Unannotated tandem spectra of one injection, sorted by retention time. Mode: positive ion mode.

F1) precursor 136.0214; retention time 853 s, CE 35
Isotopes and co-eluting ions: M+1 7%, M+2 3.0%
52.482   2 | 66.782   2 | 80.212   3 | 91.055   3 | 93.513   3 | 115.361   2 | 136.022   100

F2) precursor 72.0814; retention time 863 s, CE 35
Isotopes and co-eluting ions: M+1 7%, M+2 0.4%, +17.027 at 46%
72.081   100

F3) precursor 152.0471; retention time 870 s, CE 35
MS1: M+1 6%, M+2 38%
58.066   16 | 59.074   21 | 72.086   7 | 152.047   100

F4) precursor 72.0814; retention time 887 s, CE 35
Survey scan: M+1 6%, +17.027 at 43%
72.081   100

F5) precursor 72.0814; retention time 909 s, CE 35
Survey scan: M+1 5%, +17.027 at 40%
72.081   100

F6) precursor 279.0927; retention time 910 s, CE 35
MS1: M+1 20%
85.046   4 | 149.024   14 | 219.057   32 | 223.077   6 | 279.093   100

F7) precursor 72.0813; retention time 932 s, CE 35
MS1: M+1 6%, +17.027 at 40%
72.081   100

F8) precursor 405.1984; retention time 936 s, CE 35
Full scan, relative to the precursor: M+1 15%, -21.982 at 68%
74.094   29 | 259.786   28 | 335.158   69 | 405.200   100

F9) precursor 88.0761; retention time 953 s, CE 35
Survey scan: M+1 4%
70.066   23 | 76.996   1 | 88.076   100

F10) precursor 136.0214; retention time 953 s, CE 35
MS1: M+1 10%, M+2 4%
55.009   3 | 84.012   3 | 136.021   100

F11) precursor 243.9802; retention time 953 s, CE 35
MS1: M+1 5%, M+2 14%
66.006   76 | 72.019   82 | 171.812   100 | 210.890   91

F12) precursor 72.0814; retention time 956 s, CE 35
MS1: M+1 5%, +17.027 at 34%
72.045   1 | 72.081   100

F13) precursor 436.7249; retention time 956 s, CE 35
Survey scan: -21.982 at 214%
83.536   3 | 95.333   3 | 160.902   6 | 176.875   100 | 199.646   3

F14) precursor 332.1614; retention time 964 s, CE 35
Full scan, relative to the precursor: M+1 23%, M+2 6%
50.944   74 | 56.081   69 | 111.025   88 | 226.965   100

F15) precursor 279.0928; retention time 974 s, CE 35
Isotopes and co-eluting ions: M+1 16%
59.000   4 | 149.024   21 | 219.057   32 | 269.124   5 | 279.094   100

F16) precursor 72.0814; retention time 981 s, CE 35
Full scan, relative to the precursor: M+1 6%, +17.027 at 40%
72.081   100

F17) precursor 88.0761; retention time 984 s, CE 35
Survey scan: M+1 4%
55.037   1 | 70.066   23 | 72.999   2 | 88.076   100

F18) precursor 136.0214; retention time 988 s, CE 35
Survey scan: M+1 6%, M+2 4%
91.989   2 | 101.941   3 | 136.022   100

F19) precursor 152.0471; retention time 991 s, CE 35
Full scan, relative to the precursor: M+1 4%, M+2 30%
51.451   4 | 58.066   17 | 59.074   13 | 152.047   100

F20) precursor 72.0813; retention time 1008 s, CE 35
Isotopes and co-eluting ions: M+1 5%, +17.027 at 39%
72.081   100

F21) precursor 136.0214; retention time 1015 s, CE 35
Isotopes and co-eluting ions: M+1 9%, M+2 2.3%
52.532   2 | 56.328   3 | 61.646   3 | 71.165   3 | 110.224   3 | 118.120   3 | 136.022   100

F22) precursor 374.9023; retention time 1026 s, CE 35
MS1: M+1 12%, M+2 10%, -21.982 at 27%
60.474   68 | 68.066   83 | 68.444   87 | 71.347   85 | 91.238   100 | 116.734   87 | 221.859   89 | 231.751   83

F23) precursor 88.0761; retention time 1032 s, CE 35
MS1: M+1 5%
61.025   1 | 70.066   23 | 88.076   100

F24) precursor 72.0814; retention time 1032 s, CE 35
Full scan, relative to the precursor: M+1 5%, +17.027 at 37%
72.045   1 | 72.081   100

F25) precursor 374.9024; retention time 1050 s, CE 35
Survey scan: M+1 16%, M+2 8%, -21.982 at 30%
91.235   100 | 120.489   67 | 141.751   89 | 144.927   65 | 338.882   85

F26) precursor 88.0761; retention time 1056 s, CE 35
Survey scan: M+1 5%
70.066   25 | 88.076   100

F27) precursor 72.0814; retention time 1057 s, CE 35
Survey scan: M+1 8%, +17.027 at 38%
72.045   1 | 72.081   100

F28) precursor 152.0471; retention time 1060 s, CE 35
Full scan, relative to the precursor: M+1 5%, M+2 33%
58.066   17 | 59.074   21 | 91.034   6 | 152.047   100

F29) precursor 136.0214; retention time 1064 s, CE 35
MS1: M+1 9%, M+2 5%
53.512   2 | 56.311   3 | 91.055   5 | 136.021   100

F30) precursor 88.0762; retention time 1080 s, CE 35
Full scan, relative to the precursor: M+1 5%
70.066   25 | 88.076   100

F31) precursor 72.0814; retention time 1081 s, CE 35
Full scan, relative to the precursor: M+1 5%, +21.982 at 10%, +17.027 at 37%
72.045   2 | 72.081   100

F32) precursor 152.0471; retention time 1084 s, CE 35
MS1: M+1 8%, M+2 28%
58.066   17 | 59.074   7 | 149.986   6 | 152.047   100

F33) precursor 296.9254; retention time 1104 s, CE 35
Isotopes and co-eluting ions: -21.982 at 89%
117.928   8 | 260.905   15 | 278.915   100 | 296.926   30

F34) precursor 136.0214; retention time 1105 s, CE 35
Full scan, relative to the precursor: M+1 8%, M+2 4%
97.891   3 | 136.022   100

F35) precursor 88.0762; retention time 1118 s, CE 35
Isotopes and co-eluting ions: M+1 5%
70.066   24 | 88.076   100

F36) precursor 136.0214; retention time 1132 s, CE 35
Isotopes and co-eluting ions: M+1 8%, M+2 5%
82.080   3 | 100.033   3 | 136.022   100

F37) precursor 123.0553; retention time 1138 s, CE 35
81.070   57 | 101.001   10 | 123.055   100

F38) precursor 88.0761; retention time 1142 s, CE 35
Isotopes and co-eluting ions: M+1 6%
70.066   28 | 88.076   100

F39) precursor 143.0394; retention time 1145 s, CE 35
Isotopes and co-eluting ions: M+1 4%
97.008   14 | 97.102   4 | 102.013   5 | 120.024   100 | 143.040   71

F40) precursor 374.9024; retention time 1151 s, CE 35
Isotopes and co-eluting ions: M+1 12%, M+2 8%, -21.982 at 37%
59.617   58 | 77.166   53 | 111.505   66 | 119.561   57 | 126.003   62 | 137.200   54 | 181.356   55 | 247.428   74 | 338.882   100 | 356.892   62

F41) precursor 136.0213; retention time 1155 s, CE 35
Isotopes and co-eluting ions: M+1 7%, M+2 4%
83.080   3 | 94.066   3 | 100.930   3 | 136.022   100

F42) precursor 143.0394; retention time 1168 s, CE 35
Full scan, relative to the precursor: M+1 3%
97.008   13 | 102.013   5 | 120.024   100 | 143.040   73

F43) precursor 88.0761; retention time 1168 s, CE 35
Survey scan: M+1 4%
52.017   1 | 52.927   1 | 70.066   27 | 70.901   1 | 88.076   100

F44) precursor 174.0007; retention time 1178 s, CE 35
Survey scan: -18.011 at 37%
56.210   28 | 72.364   31 | 135.056   29 | 174.001   100

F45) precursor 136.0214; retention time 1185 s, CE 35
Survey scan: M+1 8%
50.183   3 | 55.787   2 | 63.688   3 | 66.721   3 | 69.247   3 | 80.762   3 | 83.348   3 | 122.791   3 | 136.022   100

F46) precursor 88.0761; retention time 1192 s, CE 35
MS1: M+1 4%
54.054   1 | 70.066   23 | 88.076   100

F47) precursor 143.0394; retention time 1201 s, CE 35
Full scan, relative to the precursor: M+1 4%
97.008   13 | 102.013   6 | 120.024   100 | 143.040   74

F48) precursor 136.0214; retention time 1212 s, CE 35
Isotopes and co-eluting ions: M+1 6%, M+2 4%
77.979   3 | 120.103   4 | 136.022   100

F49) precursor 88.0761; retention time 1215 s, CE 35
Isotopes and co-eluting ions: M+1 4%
70.066   26 | 88.076   100

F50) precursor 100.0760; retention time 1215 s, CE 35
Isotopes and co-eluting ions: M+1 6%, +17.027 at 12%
83.086   3 | 100.076   100

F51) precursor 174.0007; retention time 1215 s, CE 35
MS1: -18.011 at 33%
74.014   35 | 118.103   32 | 156.974   46 | 174.001   100

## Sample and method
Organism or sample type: Mus musculus
Acquired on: Thermo Q Exactive Orbitrap
Sample: method: HILIC, polarity switching, 13C-glucose tracing; genotype: wild type; material: placenta; chromatography: HILIC; SeQuant ZIC-HILIC (150 x 2.1mm,5um)
Project: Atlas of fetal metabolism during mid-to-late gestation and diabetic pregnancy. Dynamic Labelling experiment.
